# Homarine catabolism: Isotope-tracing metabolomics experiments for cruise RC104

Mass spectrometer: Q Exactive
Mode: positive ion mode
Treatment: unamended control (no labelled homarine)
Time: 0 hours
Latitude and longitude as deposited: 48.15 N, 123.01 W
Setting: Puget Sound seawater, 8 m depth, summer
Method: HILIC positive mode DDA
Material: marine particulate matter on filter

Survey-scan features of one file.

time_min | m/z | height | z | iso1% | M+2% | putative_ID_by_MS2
1.33 | 243.183 | 5.2e4 | 2 | 30 | - |
1.35 | 432.238 | 1.7e5 | 1 | 26 | 11 |
1.38 | 460.269 | 1.1e5 | 1 | 29 | 6 |
1.38 | 415.211 | 8.8e4 | 1 | 26 | - |
1.38 | 464.252 | 4.0e4 | 1 | 19 | - |
1.40 | 406.210 | 3.6e4 | - | - | - |
1.43 | 514.285 | 7.2e4 | - | - | - | C22H44NO12+
1.50 | 309.227 | 3.6e4 | - | - | - | C15H33O6+
1.53 | 410.202 | 6.8e4 | 1 | 23 | - | C17H32NO10+
1.60 | 350.217 | 9.1e4 | 1 | 20 | - |
1.60 | 287.149 | 5.8e4 | 1 | 17 | - | C14H23O6+
1.63 | 266.159 | 3.9e5 | 1 | 11 | 3 | C11H24NO6+
1.63 | 320.170 | 2.0e5 | 1 | 15 | - | C14H26NO7+
1.63 | 249.133 | 1.9e5 | 1 | 12 | - | C11H21O6+
1.65 | 322.186 | 6.8e4 | 1 | 18 | - |
1.68 | 99.044 | 2.3e5 | 1 | 5 | - |
1.68 | 321.154 | 6.6e4 | 1 | 13 | - |
1.68 | 370.207 | 4.7e4 | 1 | 17 | - |
1.70 | 338.180 | 1.9e6 | 1 | 14 | 1 |
1.70 | 366.212 | 5.9e4 | 1 | 15 | - |
1.70 | 308.170 | 5.6e4 | 1 | 17 | - | C13H26NO7+
1.75 | 99.092 | 1.0e5 | - | - | - |
1.80 | 156.138 | 9.9e4 | 1 | 11 | - |
1.80 | 328.196 | 5.8e4 | - | - | - |
1.83 | 328.259 | 6.0e4 | - | - | - | C17H34N3O3+
1.83 | 135.102 | 4.7e4 | - | - | - |
1.83 | 245.186 | 4.0e4 | - | - | - |
1.85 | 284.170 | 3.1e5 | 1 | 12 | - | C11H26NO7+
1.85 | 267.144 | 1.5e5 | 1 | 12 | - | C11H23O7+
1.88 | 117.055 | 4.9e4 | - | - | - |
1.90 | 215.175 | 1.7e5 | 1 | 13 | - |
1.90 | 244.190 | 1.6e5 | 1 | 15 | - | C13H26NO3+
1.90 | 226.180 | 1.4e5 | 1 | 15 | - | C13H24NO2+
1.90 | 289.248 | 8.0e4 | 1 | 16 | - |
1.90 | 344.227 | 4.9e4 | 1 | 17 | - | C14H30O8 [M+NH4]+
1.93 | 163.133 | 4.0e5 | 1 | 8 | - |
1.93 | 259.147 | 2.3e5 | 1 | 12 | - |
1.93 | 171.149 | 2.2e5 | 1 | 10 | - |
1.93 | 198.185 | 1.9e5 | 1 | 13 | - | C12H24NO+
1.93 | 180.159 | 1.7e5 | 1 | 9 | - |
